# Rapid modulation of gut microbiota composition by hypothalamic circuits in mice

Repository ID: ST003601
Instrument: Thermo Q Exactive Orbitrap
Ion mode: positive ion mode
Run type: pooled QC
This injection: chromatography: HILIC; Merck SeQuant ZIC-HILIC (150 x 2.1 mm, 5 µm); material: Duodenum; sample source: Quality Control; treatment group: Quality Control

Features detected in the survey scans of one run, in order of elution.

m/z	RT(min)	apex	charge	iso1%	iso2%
142.098	20.50	9.3e4	-	-	-
213.018	20.50	7.2e4	-	-	-
312.943	20.50	6.6e4	-	-	-
171.006	20.50	6.5e4	-	-	-
220.934	20.50	6.3e4	-	-	-
207.989	20.50	5.9e4	-	-	-
222.055	20.50	4.9e4	-	-	-
202.155	20.50	4.3e4	-	-	-
329.933	20.50	3.5e4	-	-	-
183.945	20.50	3.2e4	-	-	-
226.033	20.50	2.7e4	-	-	-
390.300	20.50	2.5e4	-	-	-
184.003	20.55	2.4e5	-	-	-
114.062	20.55	1.6e5	-	-	-
102.034	20.55	1.6e5	-	-	-
129.139	20.55	1.0e5	-	-	-
186.007	20.55	8.7e4	-	-	-
139.018	20.55	7.5e4	-	-	-
296.971	20.55	7.5e4	-	-	-
251.990	20.55	6.3e4	-	-	-
313.961	20.55	5.5e4	-	-	-
662.571	20.55	5.3e4	-	-	-
237.924	20.55	4.4e4	-	-	-
255.944	20.55	4.0e4	-	-	-
203.009	20.55	3.8e4	-	-	-
83.081	20.66	1.4e5	-	-	-
225.029	20.71	3.6e5	-	-	-
193.974	20.71	2.9e5	-	-	-
241.961	20.71	5.2e4	-	-	-
244.035	20.71	4.3e4	-	-	-
538.519	20.71	2.9e4	-	-	-
355.340	20.71	2.5e4	-	-	-
83.069	20.71	2.4e4	-	-	-
141.113	20.77	4.9e5	-	-	-
210.964	20.77	9.8e4	-	-	-
222.998	20.77	3.5e4	-	-	-
506.493	20.77	3.2e4	-	-	-
240.097	20.77	2.6e4	-	-	-
144.138	20.77	2.6e4	-	-	-
155.093	20.82	4.9e4	-	-	-
173.043	20.82	3.7e4	-	-	-
160.108	20.82	3.0e4	-	-	-
227.954	20.82	3.0e4	-	-	-
268.980	20.87	8.3e4	-	-	-
114.100	20.87	4.3e4	-	-	-
137.107	20.93	2.8e4	-	-	-
114.034	20.98	6.0e4	-	-	-
330.279	20.98	3.5e4	-	-	-
104.107	21.03	4.6e5	-	-	-
206.102	21.03	3.0e4	-	-	-
114.074	21.03	2.8e4	-	-	-
128.143	21.03	2.4e4	-	-	-
227.139	21.14	2.9e4	-	-	-
348.070	21.19	3.5e4	-	-	-
115.073	21.19	3.1e4	-	-	-
141.983	21.25	2.4e4	-	-	-
141.113	21.30	5.0e5	-	-	-
426.321	21.30	7.6e4	-	-	-
75.057	21.30	3.7e4	-	-	-
292.227	21.30	3.5e4	-	-	-
131.120	21.30	2.9e4	-	-	-
158.092	21.30	2.8e4	-	-	-
202.180	21.30	2.6e4	-	-	-
170.118	21.35	3.6e4	-	-	-
355.284	21.35	3.4e4	-	-	-
104.071	21.41	1.1e6	-	-	-
79.990	21.46	4.7e5	-	-	-
114.062	21.46	1.6e5	-	-	-
639.574	21.46	3.5e4	-	-	-
141.113	21.52	4.7e5	-	-	-
104.071	21.68	1.5e6	-	-	-
114.062	21.68	2.2e5	-	-	-
118.066	21.68	2.2e5	-	-	-
111.044	21.68	1.4e5	-	-	-
192.077	21.68	4.2e4	-	-	-
112.039	21.68	3.9e4	-	-	-
132.097	21.68	3.2e4	-	-	-
424.305	21.68	3.1e4	-	-	-
132.113	21.68	2.6e4	-	-	-
122.071	21.73	2.9e4	-	-	-
72.081	21.79	1.1e6	1	6	-
111.090	21.79	5.8e4	-	-	-
158.092	21.79	2.9e4	-	-	-
216.007	21.79	2.6e4	-	-	-
506.493	21.79	2.4e4	-	-	-
83.081	21.84	9.2e4	-	-	-
122.084	21.89	1.3e6	-	-	-
150.058	21.89	1.3e6	-	-	-
91.058	21.89	4.6e5	-	-	-
124.100	21.89	3.9e5	-	-	-
94.062	21.89	2.2e5	-	-	-
164.092	21.89	9.3e4	-	-	-
77.043	21.89	6.2e4	-	-	-
117.066	21.89	5.1e4	-	-	-
138.116	21.89	4.3e4	-	-	-
142.939	21.89	4.3e4	-	-	-
77.036	21.89	3.3e4	-	-	-
85.076	21.89	3.3e4	-	-	-
114.062	22.00	2.2e5	-	-	-
114.071	22.00	1.7e5	-	-	-
114.072	22.00	7.3e4	-	-	-
121.084	22.00	3.9e4	-	-	-
147.084	22.00	2.8e4	-	-	-
142.050	22.00	2.6e4	-	-	-
146.060	22.00	2.6e4	-	-	-
390.300	22.00	2.5e4	-	-	-
219.134	22.00	2.5e4	-	-	-
214.119	22.00	2.5e4	-	-	-
141.113	22.06	4.7e5	-	-	-
83.080	22.06	1.3e5	-	-	-
114.099	22.06	7.0e4	-	-	-
129.105	22.06	3.7e4	-	-	-
83.067	22.06	3.4e4	-	-	-
198.087	22.06	3.3e4	-	-	-
137.103	22.06	3.2e4	-	-	-
183.113	22.06	2.9e4	-	-	-
132.107	22.06	2.8e4	-	-	-
224.128	22.06	2.8e4	-	-	-
152.022	22.06	2.7e4	-	-	-
380.327	22.06	2.4e4	-	-	-
243.942	22.06	2.4e4	-	-	-
218.981	22.11	2.5e4	-	-	-
131.120	22.11	2.5e4	-	-	-
83.058	22.16	3.1e5	-	-	-
114.062	22.16	2.0e5	-	-	-
663.574	22.16	2.5e4	-	-	-
239.149	22.16	2.5e4	-	-	-
396.311	22.27	5.2e4	-	-	-
156.113	22.27	2.6e4	-	-	-
174.135	22.38	5.0e4	-	-	-
72.044	22.38	2.6e4	-	-	-
104.071	22.54	6.5e5	-	-	-
348.310	22.59	5.3e4	-	-	-
114.063	22.64	1.4e5	-	-	-
195.005	22.64	3.3e4	-	-	-
208.133	22.64	2.4e4	-	-	-
144.982	22.70	1.3e6	-	-	-
123.055	22.70	8.3e5	-	-	-
141.113	22.70	4.7e5	-	-	-
197.001	22.70	4.6e5	1	8	-
83.058	22.70	3.2e5	-	-	-
61.040	22.70	2.9e5	-	-	-
154.990	22.70	5.6e4	-	-	-
226.936	22.70	4.6e4	-	-	-
223.961	22.70	3.8e4	-	-	-
215.980	22.70	3.2e4	-	-	-
124.039	22.70	3.0e4	-	-	-
156.102	22.70	2.9e4	-	-	-
191.962	22.70	2.6e4	-	-	-
90.977	22.75	1.2e5	-	-	-
81.025	22.75	4.2e4	-	-	-
250.972	22.75	3.6e4	-	-	-
144.138	22.75	2.7e4	-	-	-
213.123	22.80	3.4e4	-	-	-
105.953	22.80	2.7e4	-	-	-
209.946	22.86	1.4e5	-	-	-
83.040	22.86	1.3e5	-	-	-
128.143	22.86	3.5e4	-	-	-
188.092	22.86	2.6e4	-	-	-
118.123	22.86	2.4e4	-	-	-
95.057	22.96	2.8e4	-	-	-
181.899	23.07	3.6e4	-	-	-
134.063	23.07	2.8e4	-	-	-
114.069	23.12	2.8e5	-	-	-
139.915	23.12	3.0e4	-	-	-
114.099	23.18	5.5e4	-	-	-
142.948	23.23	8.4e4	-	-	-
164.920	23.23	3.0e4	-	-	-
150.058	23.28	6.5e5	-	-	-
277.922	23.28	8.0e4	-	-	-
227.925	23.28	5.0e4	-	-	-
292.227	23.28	3.4e4	-	-	-
168.065	23.28	2.7e4	-	-	-
123.971	23.28	2.6e4	-	-	-
243.942	23.28	2.4e4	-	-	-
158.092	23.28	2.4e4	-	-	-
286.692	23.34	2.7e4	-	-	-
135.003	23.45	7.4e4	-	-	-
266.877	23.45	2.8e4	-	-	-
168.102	23.45	2.5e4	-	-	-
134.966	23.45	2.4e4	-	-	-
69.045	23.50	1.5e5	-	-	-
83.040	23.50	1.4e5	-	-	-
175.954	23.50	8.1e4	-	-	-
107.060	23.50	3.1e4	-	-	-
131.120	23.50	2.5e4	-	-	-
145.097	23.50	2.4e4	-	-	-
130.159	23.56	9.2e5	-	-	-
89.079	23.56	4.9e4	-	-	-
144.982	23.61	1.3e6	-	-	-
83.063	23.61	3.5e5	-	-	-
238.099	23.61	6.0e4	-	-	-
635.544	23.61	5.3e4	-	-	-
95.064	23.61	3.4e4	-	-	-
254.653	23.61	3.0e4	-	-	-
183.088	23.61	2.9e4	-	-	-
183.965	23.61	2.6e4	-	-	-
506.492	23.61	2.5e4	-	-	-
222.112	23.66	2.5e4	-	-	-
141.113	23.77	4.9e5	-	-	-
